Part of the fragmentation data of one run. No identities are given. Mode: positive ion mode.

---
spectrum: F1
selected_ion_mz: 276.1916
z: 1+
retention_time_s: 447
mz_array: [231.133, 213.125, 189.123, 185.129, 126.092, 85.029, 84.081]
intensity_array: [17, 12, 5, 5, 68, 17, 100]

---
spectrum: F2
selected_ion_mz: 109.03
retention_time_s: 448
mz_array: [109.032, 65.005, 62.990]
intensity_array: [40, 55, 100]

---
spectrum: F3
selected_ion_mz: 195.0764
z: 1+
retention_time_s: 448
mz_array: [120.044, 92.050, 65.039]
intensity_array: [100, 37, 17]

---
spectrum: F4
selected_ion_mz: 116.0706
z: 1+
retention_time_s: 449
mz_array: [116.071, 99.044, 98.060, 80.049, 73.084, 72.080, 71.049, 70.065, 57.034, 55.054, 55.018]
intensity_array: [92, 36, 41, 5, 19, 36, 100, 32, 17, 14, 36]

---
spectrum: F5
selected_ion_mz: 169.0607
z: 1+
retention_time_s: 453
mz_array: [169.060, 125.071, 123.055, 97.076, 96.068, 95.060, 81.045, 54.034]
intensity_array: [19, 20, 100, 21, 12, 18, 5, 7]

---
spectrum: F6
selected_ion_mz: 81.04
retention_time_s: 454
mz_array: [54.034, 53.998]
intensity_array: [100, 34]

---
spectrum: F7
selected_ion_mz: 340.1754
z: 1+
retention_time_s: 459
mz_array: [340.177, 281.101, 179.070, 137.059, 122.036, 94.042, 85.029, 60.081]
intensity_array: [45, 8, 16, 100, 19, 18, 36, 8]

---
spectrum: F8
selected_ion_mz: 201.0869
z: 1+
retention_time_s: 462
mz_array: [184.061, 160.097, 142.086, 125.023, 100.076, 97.029, 96.044, 79.018, 69.034, 68.050, 51.023]
intensity_array: [100, 12, 18, 82, 45, 23, 14, 36, 8, 7, 4]

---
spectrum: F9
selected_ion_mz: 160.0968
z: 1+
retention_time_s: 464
mz_array: [160.097, 142.087, 114.091, 100.076, 96.081, 70.065, 68.050, 56.050, 55.054]
intensity_array: [14, 91, 7, 100, 28, 14, 25, 10, 6]

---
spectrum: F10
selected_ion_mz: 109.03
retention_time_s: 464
mz_array: [109.032, 65.006, 62.990]
intensity_array: [33, 52, 100]

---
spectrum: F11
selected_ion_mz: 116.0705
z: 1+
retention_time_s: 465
mz_array: [116.071, 98.060, 73.084, 72.081, 72.044, 71.049, 70.065, 69.034, 56.058, 55.054, 55.018]
intensity_array: [68, 100, 27, 71, 17, 10, 29, 4, 5, 27, 15]

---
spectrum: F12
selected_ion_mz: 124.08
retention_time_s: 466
mz_array: [124.076, 96.044, 83.060, 68.050]
intensity_array: [100, 87, 11, 6]

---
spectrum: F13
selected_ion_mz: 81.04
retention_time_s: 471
mz_array: [54.034, 53.998]
intensity_array: [100, 43]

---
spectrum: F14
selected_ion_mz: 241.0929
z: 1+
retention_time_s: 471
mz_array: [128.045, 127.061, 110.035, 97.029, 67.018, 58.065, 57.034, 55.029]
intensity_array: [100, 9, 26, 5, 22, 4, 9, 7]

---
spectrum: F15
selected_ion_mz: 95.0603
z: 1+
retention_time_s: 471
mz_array: [95.060, 68.050, 54.034, 53.998]
intensity_array: [79, 13, 72, 100]

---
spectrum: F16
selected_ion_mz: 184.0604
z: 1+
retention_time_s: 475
mz_array: [184.061, 125.023, 97.029, 96.044, 79.018, 69.034, 51.023]
intensity_array: [56, 100, 26, 17, 60, 11, 15]

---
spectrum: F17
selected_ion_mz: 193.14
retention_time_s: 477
mz_array: [152.066, 151.061, 135.063, 111.038, 59.050]
intensity_array: [22, 14, 6, 5, 100]

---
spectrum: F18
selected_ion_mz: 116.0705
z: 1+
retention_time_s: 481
mz_array: [116.071, 98.060, 72.045, 70.065, 69.034, 55.054, 55.018]
intensity_array: [70, 100, 19, 18, 7, 21, 28]

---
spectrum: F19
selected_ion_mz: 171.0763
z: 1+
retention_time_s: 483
mz_array: [171.076, 125.108, 125.071, 97.076, 96.068, 95.060, 81.045, 68.049]
intensity_array: [100, 8, 73, 26, 93, 43, 9, 5]

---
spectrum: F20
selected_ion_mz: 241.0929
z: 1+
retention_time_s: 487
mz_array: [128.045, 127.062, 110.035, 97.029, 84.081, 82.040, 70.065, 67.018, 58.065, 57.034, 55.029]
intensity_array: [100, 11, 29, 5, 11, 4, 5, 22, 24, 8, 8]

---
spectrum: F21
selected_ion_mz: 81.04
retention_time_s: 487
mz_array: [54.034, 53.998]
intensity_array: [100, 37]

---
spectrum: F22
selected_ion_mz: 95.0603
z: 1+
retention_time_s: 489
mz_array: [95.060, 68.050, 54.034, 53.998]
intensity_array: [100, 29, 69, 97]

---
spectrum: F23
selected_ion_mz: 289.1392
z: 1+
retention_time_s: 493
mz_array: [257.113, 125.071, 108.044, 82.065, 80.049, 73.028, 53.039]
intensity_array: [10, 100, 22, 12, 10, 12, 4]

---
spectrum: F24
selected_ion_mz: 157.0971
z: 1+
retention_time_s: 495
mz_array: [157.098, 139.088, 116.071, 113.107, 98.060, 96.081, 95.060, 81.045, 70.065, 55.018]
intensity_array: [11, 10, 100, 14, 30, 5, 7, 10, 25, 17]

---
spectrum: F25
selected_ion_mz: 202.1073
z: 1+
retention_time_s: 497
mz_array: [202.107, 184.096, 156.102, 144.065, 142.087, 124.075, 122.060, 114.055, 114.037, 102.091, 98.060, 86.060, 85.065, 84.081, 81.033, 72.045, 70.066, 67.054]
intensity_array: [100, 22, 15, 5, 5, 4, 13, 4, 4, 5, 6, 5, 4, 4, 5, 5, 6, 5]

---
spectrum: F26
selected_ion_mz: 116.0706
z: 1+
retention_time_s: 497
mz_array: [116.071, 99.104, 98.096, 98.060, 84.081, 73.084, 72.081, 72.045, 70.065, 69.034, 56.058, 55.054, 55.018]
intensity_array: [100, 6, 12, 62, 6, 7, 22, 7, 34, 6, 3, 13, 41]

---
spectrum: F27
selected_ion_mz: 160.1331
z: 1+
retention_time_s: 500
mz_array: [160.133, 100.076, 60.081, 59.073, 59.049, 58.065, 55.054]
intensity_array: [100, 12, 35, 13, 5, 33, 3]

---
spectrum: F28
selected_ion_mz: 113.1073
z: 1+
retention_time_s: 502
mz_array: [113.107, 96.081, 96.064, 95.060, 81.057, 72.081, 70.065, 68.050, 58.066, 56.050]
intensity_array: [33, 51, 10, 17, 7, 8, 100, 5, 12, 5]

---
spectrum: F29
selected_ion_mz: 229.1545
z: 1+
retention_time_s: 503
mz_array: [229.153, 142.087, 114.091, 114.055, 96.081, 70.065, 68.050, 60.081, 58.065]
intensity_array: [100, 27, 3, 5, 7, 65, 3, 6, 10]

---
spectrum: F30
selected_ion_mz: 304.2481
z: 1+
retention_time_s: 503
mz_array: [199.169, 111.116, 85.029, 69.070, 55.055, 53.003]
intensity_array: [12, 100, 5, 74, 10, 5]

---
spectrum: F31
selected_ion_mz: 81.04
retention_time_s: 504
mz_array: [54.034, 53.998]
intensity_array: [100, 37]

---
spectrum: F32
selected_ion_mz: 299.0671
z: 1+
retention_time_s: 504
mz_array: [299.065, 258.119, 186.018, 136.037, 112.051, 95.024]
intensity_array: [8, 8, 30, 8, 100, 19]

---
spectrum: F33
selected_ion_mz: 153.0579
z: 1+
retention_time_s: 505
mz_array: [153.058, 135.047, 112.050, 71.049, 65.006, 53.002]
intensity_array: [13, 34, 10, 100, 10, 8]

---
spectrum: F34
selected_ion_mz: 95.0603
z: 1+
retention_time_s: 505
mz_array: [95.060, 68.050, 54.034, 53.998]
intensity_array: [100, 27, 55, 85]

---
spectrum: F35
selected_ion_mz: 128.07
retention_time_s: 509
mz_array: [86.060, 82.065, 69.033, 57.045]
intensity_array: [100, 7, 4, 15]

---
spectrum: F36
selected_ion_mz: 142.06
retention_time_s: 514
mz_array: [97.071, 96.064, 96.058, 95.060, 68.050]
intensity_array: [9, 100, 13, 21, 5]

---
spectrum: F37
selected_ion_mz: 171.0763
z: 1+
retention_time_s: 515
mz_array: [171.075, 125.071, 97.076, 96.069, 95.060, 81.045, 68.050]
intensity_array: [100, 50, 18, 91, 45, 4, 5]

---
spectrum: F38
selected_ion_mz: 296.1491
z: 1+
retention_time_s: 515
mz_array: [296.149, 237.075, 107.049, 85.029, 60.081]
intensity_array: [39, 11, 33, 100, 8]

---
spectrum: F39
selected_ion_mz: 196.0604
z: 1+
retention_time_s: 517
mz_array: [169.134, 121.028, 111.044, 100.075, 65.039]
intensity_array: [6, 100, 7, 11, 24]

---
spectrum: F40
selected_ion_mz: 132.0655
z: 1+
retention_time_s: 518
mz_array: [115.099, 114.091, 114.055, 90.055, 88.075, 86.060, 72.045, 60.045, 58.065, 55.018]
intensity_array: [8, 5, 65, 46, 4, 14, 100, 8, 16, 20]

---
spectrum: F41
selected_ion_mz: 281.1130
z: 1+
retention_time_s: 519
mz_array: [152.071, 147.077, 130.050, 129.065, 114.066, 107.049, 84.044, 83.061, 56.050]
intensity_array: [14, 10, 100, 15, 17, 86, 87, 12, 7]

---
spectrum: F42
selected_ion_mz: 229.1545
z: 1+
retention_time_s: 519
mz_array: [229.153, 142.087, 114.054, 96.081, 70.065, 60.081, 58.065]
intensity_array: [100, 29, 5, 7, 65, 7, 11]

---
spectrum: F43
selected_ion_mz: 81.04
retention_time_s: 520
mz_array: [54.034, 53.998]
intensity_array: [100, 38]

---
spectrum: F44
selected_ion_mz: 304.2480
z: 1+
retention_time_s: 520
mz_array: [199.168, 111.117, 85.029, 69.070, 55.054, 53.002]
intensity_array: [10, 100, 5, 75, 11, 5]

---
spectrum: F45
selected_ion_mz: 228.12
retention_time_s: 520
mz_array: [166.098, 115.069, 115.062, 114.066, 110.072]
intensity_array: [5, 80, 14, 100, 4]

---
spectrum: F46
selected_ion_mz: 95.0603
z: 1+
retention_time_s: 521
mz_array: [95.060, 68.050, 54.034, 53.998, 53.003]
intensity_array: [100, 31, 29, 33, 2]

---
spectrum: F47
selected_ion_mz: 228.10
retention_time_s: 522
mz_array: [115.069, 115.062, 114.066]
intensity_array: [79, 13, 100]

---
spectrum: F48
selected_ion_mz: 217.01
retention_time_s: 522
mz_array: [217.014, 193.998, 175.988, 123.982, 122.962, 72.081, 62.929]
intensity_array: [19, 100, 4, 8, 13, 9, 43]

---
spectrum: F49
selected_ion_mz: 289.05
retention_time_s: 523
mz_array: [289.048, 217.014, 193.998, 123.982, 122.962, 114.066, 112.050, 62.929]
intensity_array: [55, 8, 100, 9, 17, 25, 6, 44]

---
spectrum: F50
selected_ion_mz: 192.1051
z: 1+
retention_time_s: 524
mz_array: [192.103, 175.079, 115.075, 97.065, 87.026, 73.065, 69.070, 61.011, 55.054, 53.002]
intensity_array: [11, 85, 33, 14, 6, 22, 100, 30, 9, 5]

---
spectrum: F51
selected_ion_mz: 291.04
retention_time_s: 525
mz_array: [291.044, 219.014, 195.997, 125.980, 124.959, 111.964, 64.928]
intensity_array: [67, 16, 100, 9, 21, 5, 55]

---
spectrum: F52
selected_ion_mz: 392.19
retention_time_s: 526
mz_array: [167.056, 166.073, 124.051, 114.066]
intensity_array: [23, 86, 8, 100]

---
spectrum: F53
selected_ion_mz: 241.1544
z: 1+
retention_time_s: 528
mz_array: [241.153, 196.096, 128.107, 98.096, 84.080, 70.065, 58.065]
intensity_array: [100, 5, 3, 2, 13, 7, 33]

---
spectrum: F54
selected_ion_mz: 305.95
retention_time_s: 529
mz_array: [305.947, 283.083, 282.929, 265.071, 217.014, 193.998, 188.035, 187.883, 123.982, 122.962, 114.067, 112.051, 111.118, 62.929, 56.965]
intensity_array: [13, 6, 100, 6, 6, 98, 12, 41, 6, 16, 15, 6, 5, 52, 5]

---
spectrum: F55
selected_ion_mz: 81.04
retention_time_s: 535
mz_array: [54.034, 53.998]
intensity_array: [100, 33]

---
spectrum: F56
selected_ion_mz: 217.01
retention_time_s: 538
mz_array: [193.998, 123.982, 122.962, 62.929]
intensity_array: [100, 6, 12, 43]

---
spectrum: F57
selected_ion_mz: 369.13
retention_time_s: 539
mz_array: [176.070, 130.066, 103.055]
intensity_array: [51, 100, 10]

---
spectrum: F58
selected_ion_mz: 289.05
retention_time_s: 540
mz_array: [289.048, 217.014, 193.998, 123.982, 122.962, 114.066, 112.050, 62.929]
intensity_array: [55, 15, 100, 9, 18, 11, 6, 48]

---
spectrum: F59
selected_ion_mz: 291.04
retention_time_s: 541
mz_array: [291.044, 219.014, 195.997, 154.047, 153.974, 125.980, 124.959, 112.050, 64.928]
intensity_array: [58, 12, 100, 5, 4, 9, 20, 5, 48]

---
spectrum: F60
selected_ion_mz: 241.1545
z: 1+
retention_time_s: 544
mz_array: [241.153, 196.097, 168.101, 128.107, 98.096, 84.080, 70.065, 58.065]
intensity_array: [100, 5, 1, 3, 1, 16, 6, 31]

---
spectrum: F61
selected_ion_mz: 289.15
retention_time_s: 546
mz_array: [217.014, 193.998, 175.986, 123.982, 122.962, 114.066, 112.050, 62.929]
intensity_array: [13, 100, 6, 9, 15, 69, 6, 42]

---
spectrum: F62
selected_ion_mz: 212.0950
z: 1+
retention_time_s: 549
mz_array: [212.096, 168.069, 141.021, 123.011, 90.091, 88.075, 72.081, 70.065, 59.049, 58.065, 53.002]
intensity_array: [100, 5, 1, 13, 9, 3, 14, 2, 2, 16, 2]

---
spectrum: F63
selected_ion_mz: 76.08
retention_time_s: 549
mz_array: [59.073, 58.066]
intensity_array: [58, 100]

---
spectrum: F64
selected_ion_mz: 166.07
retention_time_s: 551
mz_array: [166.073, 120.080, 103.055, 93.070, 91.054]
intensity_array: [27, 100, 30, 5, 5]

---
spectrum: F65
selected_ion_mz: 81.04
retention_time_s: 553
mz_array: [54.034, 53.998]
intensity_array: [100, 46]

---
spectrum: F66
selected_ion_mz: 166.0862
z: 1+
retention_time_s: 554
mz_array: [166.085, 124.050, 120.080, 103.054, 93.070]
intensity_array: [5, 5, 100, 34, 4]

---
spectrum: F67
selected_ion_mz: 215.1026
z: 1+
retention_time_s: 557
mz_array: [215.104, 197.092, 173.092, 137.070, 128.071, 127.087, 110.060, 100.076, 98.060, 84.081, 84.044, 82.065, 72.081, 70.065, 67.054, 56.050]
intensity_array: [5, 4, 34, 4, 79, 64, 6, 26, 12, 98, 4, 22, 100, 4, 4, 37]

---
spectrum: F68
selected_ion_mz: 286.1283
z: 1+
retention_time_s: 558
mz_array: [286.129, 227.056, 209.045, 144.101, 125.023, 110.060, 97.029, 85.028, 84.080, 79.018, 69.034, 60.081, 57.034]
intensity_array: [49, 26, 42, 5, 56, 6, 7, 100, 5, 15, 9, 9, 4]

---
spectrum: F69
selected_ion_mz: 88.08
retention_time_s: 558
mz_array: [71.049, 70.065]
intensity_array: [5, 100]

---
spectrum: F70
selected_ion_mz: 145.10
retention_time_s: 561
mz_array: [121.967, 103.955, 99.100, 98.096, 85.084, 84.081, 62.929, 59.069, 58.066]
intensity_array: [95, 4, 28, 5, 23, 9, 100, 15, 19]

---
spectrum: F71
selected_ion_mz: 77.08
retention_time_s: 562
mz_array: [77.079, 60.077, 59.069]
intensity_array: [31, 66, 100]

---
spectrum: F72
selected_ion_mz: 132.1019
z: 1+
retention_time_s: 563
mz_array: [132.101, 86.096, 59.073, 58.065]
intensity_array: [100, 6, 36, 67]

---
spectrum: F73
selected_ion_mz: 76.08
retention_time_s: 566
mz_array: [59.073, 58.066]
intensity_array: [63, 100]

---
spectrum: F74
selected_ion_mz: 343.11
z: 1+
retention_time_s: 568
mz_array: [150.055, 132.045, 104.049]
intensity_array: [11, 100, 20]

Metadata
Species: Homo sapiens
Instrument: Q Exactive
Preparation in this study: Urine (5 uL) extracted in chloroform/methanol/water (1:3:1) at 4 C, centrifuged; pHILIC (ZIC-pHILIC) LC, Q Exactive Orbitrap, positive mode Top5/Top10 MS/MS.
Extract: chloroform/methanol/water (1:3:1)
Smoking: ExSmoker
Method: pHILIC, Q Exactive, positive mode MS/MS
Clinical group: resistant hypertension patients
Material: urine
Study: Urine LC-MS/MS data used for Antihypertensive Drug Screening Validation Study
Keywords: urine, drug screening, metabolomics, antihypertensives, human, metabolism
